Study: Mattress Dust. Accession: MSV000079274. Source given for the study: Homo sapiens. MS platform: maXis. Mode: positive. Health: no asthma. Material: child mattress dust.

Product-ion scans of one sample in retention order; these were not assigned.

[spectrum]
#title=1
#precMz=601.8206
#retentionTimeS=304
# m/z  интенсивность
133.0860  10000
134.0896  2710
144.0759  4834
166.0881  3582
177.1111  6929
188.1055  3503
287.1495  4578
331.1696  3376
349.1842  7061
375.1953  4041
393.2093  7212
419.2168  5117
428.2126  3223
437.2371  2864
497.2228  2686

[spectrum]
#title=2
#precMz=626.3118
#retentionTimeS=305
# m/z  интенсивность
133.0835  452
144.0755  469
166.0845  469
177.1129  726
221.1418  345
287.1515  531
305.1594  384
331.1717  299
349.1836  720
375.1950  440
393.2097  700
394.2045  302
437.2393  392
481.2621  477
507.2694  412
551.2758  302
604.8199  333
626.3128  10000

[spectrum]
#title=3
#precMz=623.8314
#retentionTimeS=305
# m/z  интенсивность
133.0862  10000
144.0747  4500
166.0872  9546
177.1111  5273
188.1007  3137
261.1281  2986
277.0961  2061
287.1445  2250
305.1563  3933
349.1868  2230
375.2015  2798
393.2069  2703
419.2262  4895
428.2141  2192
437.2370  2363
472.2471  3025
481.2496  3176
525.2853  4536
569.3081  3572
604.3177  2363

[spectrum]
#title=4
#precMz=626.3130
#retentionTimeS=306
# m/z  интенсивность
133.0868  809
144.0755  782
166.0890  1019
177.1129  1030
305.1573  582
331.1765  587
349.1845  726
393.2085  1509
437.2389  850
441.2241  644
450.2169  716
463.2513  845
481.2599  659
624.3378  803
626.3115  10000

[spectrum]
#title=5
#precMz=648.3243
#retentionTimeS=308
# m/z  интенсивность
133.0860  374
144.0755  456
177.1138  578
349.1846  609
393.2163  952
409.1767  371
437.2373  371
481.2730  390
516.2763  484
648.3250  10000

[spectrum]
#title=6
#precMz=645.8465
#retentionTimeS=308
# m/z  интенсивность
133.0840  10000
144.0753  4041
166.0880  4011
177.1093  5464
287.1445  3081
349.1774  4971
375.1998  3721
393.2136  3923
437.2411  3604
453.2072  4507
481.2597  3228

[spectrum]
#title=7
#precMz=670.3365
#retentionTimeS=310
# m/z  интенсивность
133.0861  598
144.0751  1043
177.1123  491
349.1874  809
393.2099  1031
419.2216  442
437.2454  385
481.2584  333
494.2605  327
516.2630  330
525.2867  433
649.3452  500
670.3385  10000

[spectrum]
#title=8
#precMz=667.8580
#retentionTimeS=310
# m/z  интенсивность
133.0842  10000
144.0760  7886
166.0894  9463
177.1118  7812
188.1039  4517
210.1144  6167
221.1356  4409
349.1802  3765
393.2094  5845
481.2500  4121
525.2939  5303
657.3276  3799

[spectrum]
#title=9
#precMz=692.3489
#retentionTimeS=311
# m/z  интенсивность
133.0850  898
144.0738  1062
166.0894  905
188.1007  565
221.1367  472
393.2093  758
437.2396  418
692.3526  10000

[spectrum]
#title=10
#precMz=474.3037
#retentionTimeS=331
# m/z  интенсивность
353.2353  710
474.3025  10000

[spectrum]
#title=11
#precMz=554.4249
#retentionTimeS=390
# m/z  интенсивность
132.1001  502
172.1124  525
228.2324  520
286.2740  1825
330.2959  802
374.3251  1908
375.3226  881
418.3503  784
462.3741  692
536.4180  555
554.4234  10000

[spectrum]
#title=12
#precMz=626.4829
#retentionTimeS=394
# m/z  интенсивность
133.0887  444
177.0885  693
207.0997  1176
283.1481  575
300.2887  524
388.3422  3074
389.3437  897
432.3677  3010
433.3683  968
476.3965  2795
477.3924  913
623.3818  1002
623.8835  740
624.3914  550
626.4816  10000

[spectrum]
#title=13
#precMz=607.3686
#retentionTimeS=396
# m/z  интенсивность
604.4405  565
607.3669  10000

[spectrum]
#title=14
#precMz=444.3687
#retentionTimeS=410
# m/z  интенсивность
99.0432  692
107.0841  541
109.1012  630
119.0851  848
121.0998  460
123.1165  417
135.1170  504
147.1182  460
163.1462  443
245.2244  1362
263.2358  1212
307.2640  10000
308.2665  3152
325.2749  1791
326.2762  466
399.1747  402
444.3668  4265

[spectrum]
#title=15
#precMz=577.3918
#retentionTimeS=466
# m/z  интенсивность
577.3925  10000

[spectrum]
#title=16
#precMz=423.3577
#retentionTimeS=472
# m/z  интенсивность
95.0858  195
156.0850  291
307.2629  4141
308.2672  395
423.3593  10000

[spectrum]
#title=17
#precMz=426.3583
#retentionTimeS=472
# m/z  интенсивность
95.0843  587
109.1020  526
307.2631  10000
308.2657  2617
309.2662  566
423.3591  1431
424.3606  2671
426.3567  1736

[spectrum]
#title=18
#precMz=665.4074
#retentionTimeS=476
# m/z  интенсивность
133.0856  382
144.0704  779
177.1132  394
233.1898  510
481.2614  1158
665.4083  10000

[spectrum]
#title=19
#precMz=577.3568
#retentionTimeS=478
# m/z  интенсивность
121.0630  334
144.0755  502
177.1124  591
254.2474  1776
375.1959  340
393.2093  2722
394.2154  546
407.2051  388
495.2482  406
577.3555  10000

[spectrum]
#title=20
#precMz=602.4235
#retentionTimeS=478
# m/z  интенсивность
133.0845  485
177.1120  383
199.1669  622
291.2304  527
451.2312  410
602.4227  10000

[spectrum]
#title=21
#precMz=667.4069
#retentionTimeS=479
# m/z  интенсивность
121.0639  2849
133.0844  10000
144.0771  3569
146.0945  2234
166.0889  7329
177.1138  5713
188.1035  5278
199.0913  1836
210.1106  3235
221.1355  1964
247.2049  3901
254.1375  2041
291.2317  7021
407.2018  7983
451.2298  6611
481.2477  2041
495.2547  6611
539.2839  2798
550.3265  2220
569.3109  1964
665.4176  7778
667.3977  3416

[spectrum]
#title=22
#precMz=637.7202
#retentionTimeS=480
# m/z  интенсивность
121.0625  2981
133.0858  9067
144.0769  6577
147.0810  2263
165.0925  2308
166.0907  5581
177.1109  10000
188.1026  4114
226.1160  2830
232.1263  2401
247.2055  5581
268.3031  3562
291.2324  3181
331.1719  2891
407.2054  8853
451.2273  7017
452.2341  2308
495.2552  6973
507.2739  2385
613.3359  2998

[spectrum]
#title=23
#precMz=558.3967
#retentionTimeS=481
# m/z  интенсивность
102.0676  597
121.0636  521
133.0849  1530
407.2004  696
451.2343  777
556.8623  583
558.3981  10000

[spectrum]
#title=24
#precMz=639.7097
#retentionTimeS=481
# m/z  интенсивность
121.0650  924
133.0841  3474
144.0747  2302
145.1224  804
165.0893  901
166.0909  1565
177.1105  1977
188.1027  1396
218.1190  834
221.1419  1444
247.2018  1293
265.1599  1106
268.2970  1505
287.1476  761
291.2306  1927
407.2049  1765
451.2281  2665
495.2556  1130
637.3647  1227
637.7007  1771
638.0336  895
639.7073  10000

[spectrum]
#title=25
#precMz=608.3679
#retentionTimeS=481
# m/z  интенсивность
121.0653  2297
133.0842  10000
135.0766  2031
144.0751  7690
149.0952  1971
166.0894  4329
177.1117  5864
178.1158  2563
188.1017  1886
247.2052  5576
248.2070  2382
254.1392  1910
265.1641  1862
291.2319  2225
331.1736  2056
407.1980  6177
408.2076  3132
451.2293  8696
495.2589  5332
539.2805  2019
569.3034  3108

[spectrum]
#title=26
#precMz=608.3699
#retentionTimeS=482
# m/z  интенсивность
121.0622  4456
124.0776  3757
133.0845  10000
144.0775  5249
147.0819  2671
163.1134  2107
165.0938  2751
166.0900  4080
177.1113  6807
188.1023  3542
199.0958  1946
221.1353  2402
243.1139  2134
247.2038  6094
291.2328  4336
363.1779  4604
407.2061  5854
408.2098  2026
451.2297  6240
452.2352  2496
495.2568  4966
539.2770  2094

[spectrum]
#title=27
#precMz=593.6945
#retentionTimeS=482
# m/z  интенсивность
121.0618  5244
133.0845  10000
144.0752  5576
166.0875  5845
177.1114  5049
188.1089  3018
210.1156  2544
221.1373  2583
232.1306  2378
247.2081  5830
248.2120  2749
268.2977  3159
291.2315  3542
363.1772  3159
407.2026  7227
451.2282  6523
452.2351  3132
495.2559  4526
539.2846  2927

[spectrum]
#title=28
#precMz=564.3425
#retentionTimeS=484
# m/z  интенсивность
121.0625  3860
133.0840  6191
144.0741  4177
147.0797  3999
149.0951  2437
165.0884  2710
166.0889  2310
177.1123  4304
188.1004  2646
221.1397  2341
247.2048  3945
273.2191  2457
291.2302  3313
363.1768  2974
407.2036  5337
408.2030  1984
451.2289  10000
452.2379  2352
495.2567  5981
496.2628  2078
525.2852  2395
539.2885  2690

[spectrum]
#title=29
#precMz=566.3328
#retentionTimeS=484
# m/z  интенсивность
121.0622  1403
133.0860  5075
135.0812  1086
144.0763  1973
147.0797  1790
160.0470  1234
177.1109  2806
199.0929  1086
225.1280  1487
247.2039  2933
291.2324  1839
363.1750  2066
375.1996  1375
407.2047  3983
408.2076  1156
451.2314  2516
452.2367  1748
495.2559  2840
563.9895  2474
564.3241  2861
564.6584  3671
566.3302  10000

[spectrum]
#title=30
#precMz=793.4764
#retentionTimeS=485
# m/z  интенсивность
102.0644  361
121.0639  252
133.0853  1001
144.0752  934
146.0912  454
149.0947  315
165.0922  436
166.0898  557
177.1129  924
210.1151  254
221.1369  310
247.2055  1057
248.2077  353
289.1882  307
291.2324  849
407.2007  486
451.2311  839
495.2511  453
790.4641  358
790.9811  695
791.4943  592
793.4728  10000

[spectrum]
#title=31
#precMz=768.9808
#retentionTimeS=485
# m/z  интенсивность
102.0644  1976
133.0853  8887
144.0756  6982
147.0806  3159
165.0919  2328
166.0890  5801
177.1122  7754
188.1010  2751
210.1145  3704
221.1394  2976
232.1318  1968
247.2064  10000
248.2101  1945
273.2199  2336
289.1850  2632
291.2314  9863
292.2341  1816
407.2070  3320
451.2270  5039
495.2545  4048
745.4233  2208
768.9773  3904

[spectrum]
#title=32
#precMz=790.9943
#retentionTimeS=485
# m/z  интенсивность
102.0649  2275
121.0636  3069
124.0774  1982
133.0845  10000
144.0754  4163
165.0913  1649
166.0904  4846
175.0966  1855
177.1114  6328
210.1186  1967
221.1394  2832
232.1345  2490
247.2028  7334
248.2052  2070
291.2306  5312
292.2361  2332
311.2014  1903
363.1795  2094
407.2047  3044
451.2281  4243
495.2574  2673
539.2820  2632

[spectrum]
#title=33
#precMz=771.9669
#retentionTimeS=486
# m/z  интенсивность
102.0659  261
121.0644  235
133.0839  740
144.0762  398
165.0888  201
166.0897  394
175.0979  247
177.1108  729
210.1164  273
247.2048  1079
289.1884  202
291.2316  510
292.2364  221
363.1789  194
407.2025  358
408.2161  204
451.2264  393
452.2329  201
495.2595  338
768.9649  206
769.4658  250
771.9625  10000

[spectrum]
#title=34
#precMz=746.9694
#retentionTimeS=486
# m/z  интенсивность
121.0645  2419
131.0713  1713
133.0850  10000
144.0753  6553
147.0795  2306
149.0936  2156
165.0904  2263
166.0890  5732
175.0940  1991
177.1115  7793
188.1011  4126
210.1164  2078
221.1386  3225
247.2053  6846
248.2090  2277
291.2327  6851
292.2327  1805
363.1752  2720
407.2055  3618
451.2325  5513
495.2546  4226
539.2773  2241

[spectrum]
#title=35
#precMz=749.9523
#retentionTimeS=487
# m/z  интенсивность
121.0648  293
133.0854  860
144.0765  607
166.0891  315
177.1104  518
188.1015  374
209.1190  272
232.1256  185
247.2046  838
248.2092  223
291.2340  449
292.2342  191
407.2040  584
408.2076  177
451.2305  691
452.2324  244
495.2561  354
539.2846  251
746.4177  224
746.9501  294
747.4662  343
749.9495  10000

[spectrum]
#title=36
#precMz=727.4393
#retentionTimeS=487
# m/z  интенсивность
121.0618  270
124.0794  186
133.0851  895
144.0769  578
147.0782  188
165.0899  244
166.0898  482
177.1112  534
188.1042  237
221.1382  160
247.2047  676
248.2091  151
265.1626  149
291.2313  272
363.1785  229
407.2026  455
451.2302  366
452.2358  164
724.4145  264
724.9290  201
725.4333  154
727.4342  10000

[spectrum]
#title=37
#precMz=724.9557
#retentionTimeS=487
# m/z  интенсивность
121.0641  2399
133.0857  8525
144.0757  6157
147.0783  4033
165.0888  3289
166.0892  5078
177.1108  9307
188.1008  4600
209.1167  1788
210.1165  2603
218.1180  1676
221.1371  2159
225.1321  1978
247.2057  8711
248.2088  2314
265.1642  2047
291.2296  10000
363.1761  1957
407.2009  7456
451.2280  7412
495.2571  3430
539.2768  2412

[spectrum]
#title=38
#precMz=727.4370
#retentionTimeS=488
# m/z  интенсивность
102.0648  246
121.0625  164
133.0858  528
144.0739  264
165.0894  144
166.0894  306
177.1119  809
178.1146  196
188.1046  400
221.1409  292
247.2045  294
291.2305  469
292.2308  135
363.1778  206
407.2050  271
408.2079  146
451.2263  402
495.2517  284
724.4269  154
724.9277  181
725.4459  256
727.4345  10000

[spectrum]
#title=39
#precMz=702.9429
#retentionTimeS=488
# m/z  интенсивность
121.0624  2449
133.0852  10000
144.0755  5063
147.0794  1869
149.0950  1761
165.0913  2532
166.0896  5112
177.1114  9146
188.1012  4424
210.1170  1930
221.1382  1876
232.1309  2052
247.2050  8018
248.2102  2258
291.2303  5972
292.2379  1724
311.2021  1709
363.1760  2365
407.2050  4517
408.2083  1984
451.2282  5020
495.2543  3752

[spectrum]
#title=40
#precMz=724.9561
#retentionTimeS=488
# m/z  интенсивность
121.0639  3044
133.0856  10000
144.0760  8633
146.0941  2305
147.0784  4661
165.0898  3723
166.0892  7725
175.0946  2407
177.1118  9023
188.1018  4578
210.1109  3066
221.1386  3057
232.1309  2089
247.2053  7798
289.1891  3723
291.2313  8521
407.2043  5688
451.2278  9331
452.2339  2964
495.2578  6665
539.2806  2191
701.4045  2098

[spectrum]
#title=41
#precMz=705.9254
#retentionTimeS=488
# m/z  интенсивность
121.0643  192
133.0850  662
144.0769  574
149.0974  223
166.0901  208
177.1122  623
188.1034  304
191.1049  193
210.1193  195
221.1384  198
247.2070  741
265.1650  197
291.2311  444
363.1768  327
407.2061  310
451.2296  451
495.2566  285
539.2861  199
702.4107  225
702.9196  303
703.4203  235
705.9236  10000

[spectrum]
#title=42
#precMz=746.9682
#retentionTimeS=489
# m/z  интенсивность
124.0790  4211
133.0866  7153
144.0765  5557
147.0826  3870
163.1098  4072
166.0905  6641
177.1113  9072
193.1275  2400
209.1161  2260
210.1176  4165
221.1430  2354
247.2071  10000
291.2341  6797
292.2367  5000
311.6982  2198
363.1734  2664
407.2072  5977
451.2300  2198
452.2382  2477
495.2614  4675
539.2830  2106
722.8749  2493

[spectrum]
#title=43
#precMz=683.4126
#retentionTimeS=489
# m/z  интенсивность
102.0659  162
121.0642  210
133.0854  534
135.0796  138
144.0756  484
147.0796  250
155.0982  204
166.0893  415
177.1111  426
188.1017  228
210.1143  172
221.1376  228
247.2048  493
291.2297  478
363.1744  137
407.2031  251
451.2300  428
495.2572  239
496.2629  165
680.4129  221
681.4150  192
683.4086  10000

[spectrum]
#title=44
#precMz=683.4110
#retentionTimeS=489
# m/z  интенсивность
121.0649  225
133.0849  423
144.0756  250
147.0807  166
165.0923  139
166.0891  261
175.0945  131
177.1119  391
188.1007  185
247.2055  467
291.2298  267
363.1805  216
407.2024  347
451.2317  314
495.2547  201
507.2886  128
539.2844  175
680.4037  218
680.4630  218
680.9099  205
681.4069  249
683.4095  10000

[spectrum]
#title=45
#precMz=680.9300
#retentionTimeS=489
# m/z  интенсивность
121.0639  2862
133.0859  9849
144.0766  7967
147.0798  1794
165.0894  3396
166.0901  4122
177.1121  8299
188.1001  1820
210.1160  2473
221.1362  2489
225.1258  1897
232.1278  2836
247.2049  10000
248.2072  2803
289.1856  2117
291.2338  5003
292.2372  2523
407.2022  4656
451.2294  6137
495.2562  4343
496.2681  2227
539.2820  1668

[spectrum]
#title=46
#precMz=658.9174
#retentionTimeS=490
# m/z  интенсивность
121.0651  1702
124.0789  1842
133.0853  10000
144.0760  6216
147.0786  2419
149.0952  1768
155.0975  1693
163.1105  1685
165.0909  2825
166.0918  3840
177.1130  8623
188.1023  4253
210.1182  2693
221.1377  2627
247.2057  8086
248.2085  2023
291.2339  7393
292.2349  2842
363.1792  1891
407.2080  4888
451.2318  4583
495.2588  6045

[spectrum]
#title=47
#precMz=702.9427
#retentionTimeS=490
# m/z  интенсивность
121.0644  4834
133.0853  10000
144.0755  7729
147.0801  3433
149.0943  2744
155.0947  2137
165.0905  3503
166.0886  4382
177.1126  9761
188.1028  4441
218.1196  3135
221.1385  2898
232.1275  2340
247.2081  8838
248.2094  2150
291.2307  7090
292.2372  3503
407.2062  6641
451.2312  4834
452.2344  2173
495.2565  2399
657.3759  2220

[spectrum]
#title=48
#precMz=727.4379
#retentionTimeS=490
# m/z  интенсивность
121.0628  263
133.0859  911
144.0755  532
146.0917  309
149.0944  283
166.0897  1028
177.1113  503
188.1009  219
210.1185  250
221.1359  242
247.2066  489
248.2079  237
291.2326  506
407.2057  301
451.2336  447
683.3928  285
684.9034  280
724.4131  301
724.4951  384
724.9509  235
725.4387  268
727.4352  10000

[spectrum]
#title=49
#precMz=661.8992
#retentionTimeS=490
# m/z  интенсивность
102.0661  258
121.0639  231
133.0835  599
144.0753  722
147.0814  243
165.0895  281
166.0894  297
177.1109  528
188.1022  281
221.1381  205
225.1287  213
247.2060  668
291.2295  466
363.1781  253
407.2058  494
451.2319  681
495.2613  283
657.3586  194
658.3793  255
658.8835  396
659.3862  219
661.8971  10000

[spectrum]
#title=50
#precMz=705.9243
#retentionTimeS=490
# m/z  интенсивность
121.0639  287
124.0776  340
133.0618  193
133.0853  771
144.0756  557
166.0917  322
177.1120  726
188.1024  309
218.1223  195
221.1421  411
247.2061  246
287.1495  253
291.2333  594
331.1744  242
407.2055  371
451.2279  366
485.2624  249
495.2569  430
595.3195  217
702.3987  257
702.9165  233
705.9241  10000

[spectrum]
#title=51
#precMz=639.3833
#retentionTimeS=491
# m/z  интенсивность
121.0619  198
133.0841  564
144.0758  341
147.0812  218
163.1133  191
166.0891  239
177.1117  351
247.2039  505
248.2048  155
254.1400  150
287.1492  191
291.2326  337
292.2379  155
407.2044  270
451.2338  366
495.2581  207
496.2566  239
636.3784  284
636.4317  357
636.8737  270
637.4322  464
639.3829  10000

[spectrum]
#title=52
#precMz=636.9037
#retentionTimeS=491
# m/z  интенсивность
102.0673  3017
121.0641  3767
133.0853  10000
144.0752  5800
147.0811  3534
165.0897  4162
166.0892  3767
177.1129  8338
188.1040  1858
221.1365  2598
232.1331  2426
247.2045  9235
291.2314  6229
292.2346  2647
363.1765  1945
407.2049  4210
451.2342  6846
452.2336  2487
495.2586  3312
496.2555  2228
539.2846  1858
596.3309  1773

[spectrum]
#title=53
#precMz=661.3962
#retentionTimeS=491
# m/z  интенсивность
121.0629  245
133.0856  615
144.0758  540
147.0765  216
149.1008  164
165.0883  201
166.0903  321
177.1124  342
188.1026  272
221.1413  200
247.2053  414
248.2108  205
291.2353  541
331.1696  231
375.2032  185
407.2016  293
451.2304  413
452.2317  160
495.2510  397
658.8947  407
659.3886  271
661.3959  10000

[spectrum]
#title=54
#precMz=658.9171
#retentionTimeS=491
# m/z  интенсивность
121.0631  4884
133.0852  8447
135.0807  2763
144.0742  9783
147.0785  3938
163.1102  2977
165.0911  3138
166.0873  3724
177.1122  8859
188.1021  3743
247.1436  3262
247.2043  10000
248.2075  3547
291.2290  5917
292.2311  2781
363.1779  3529
407.2030  4385
451.2329  4937
452.2385  2406
495.2593  3209
540.2802  2566
583.3207  2781

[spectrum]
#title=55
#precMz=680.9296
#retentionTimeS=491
# m/z  интенсивность
121.0629  3014
124.0815  2362
133.0845  10000
144.0770  5225
147.0784  2262
149.0955  2177
155.0973  1960
165.0897  2512
166.0877  3518
177.1107  6564
221.1399  2663
232.1319  2010
247.2041  6433
265.1629  2329
287.1487  2612
291.2303  5225
407.2034  7167
408.2080  2144
451.2306  4389
495.2532  4707
639.3819  3600
658.3721  2262

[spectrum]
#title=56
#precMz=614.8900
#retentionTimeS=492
# m/z  интенсивность
119.0489  2207
121.0640  3408
133.0854  10000
134.0888  2583
135.0780  3665
144.0759  4128
147.0785  2162
149.0938  2357
166.0898  4910
177.1119  7734
210.1141  2598
221.1424  1892
247.2058  6787
291.2331  3499
363.1855  2417
407.2019  5347
451.2360  4490
453.2287  1816
495.2556  5303
496.2650  1787
612.3653  2764
613.2875  4160

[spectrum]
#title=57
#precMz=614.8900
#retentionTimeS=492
# m/z  интенсивность
117.0901  2253
121.0632  4365
133.0858  10000
135.0828  2285
144.0751  4741
147.0829  2285
149.0935  2269
165.0932  2896
166.0898  5933
177.1124  5557
188.1017  3755
243.1172  2520
247.2048  6167
277.0963  2285
291.2325  4680
407.2016  6587
451.2355  3442
495.2543  5464
533.3278  4570
539.2883  3333
569.3101  2347
613.2979  4851

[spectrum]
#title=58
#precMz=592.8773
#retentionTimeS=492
# m/z  интенсивность
117.0916  2404
121.0635  2769
133.0845  10000
144.0770  3930
147.0806  4237
161.1197  2383
165.0885  7084
166.0880  7658
177.1111  8063
188.0993  3973
210.1191  2668
221.1368  3014
247.2061  8819
291.2320  4928
363.1886  3136
407.2004  9348
451.2266  6210
495.2575  3829
496.2524  2953
517.3723  4990
569.3136  3359
570.3242  2851

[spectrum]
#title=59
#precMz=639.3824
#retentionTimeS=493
# m/z  интенсивность
102.0691  256
121.0630  906
133.0857  805
134.0859  306
144.0752  431
147.0799  328
149.0940  355
163.1127  335
166.0887  545
177.1115  562
188.1016  347
247.2064  504
291.2321  465
363.1803  359
451.2298  415
495.2470  277
561.3929  1331
562.3945  330
636.3712  415
636.4284  301
637.3871  320
639.3812  10000

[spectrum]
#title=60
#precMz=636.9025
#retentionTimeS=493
# m/z  интенсивность
121.0653  6965
133.0847  8009
144.0745  5957
147.0800  4337
149.0949  5726
166.0900  4826
177.1127  9513
188.1022  6622
210.1179  6735
247.2063  10000
248.2071  3874
291.2300  8239
363.1820  4020
407.2012  4337
451.2281  4974
495.2594  3557
595.3469  3411
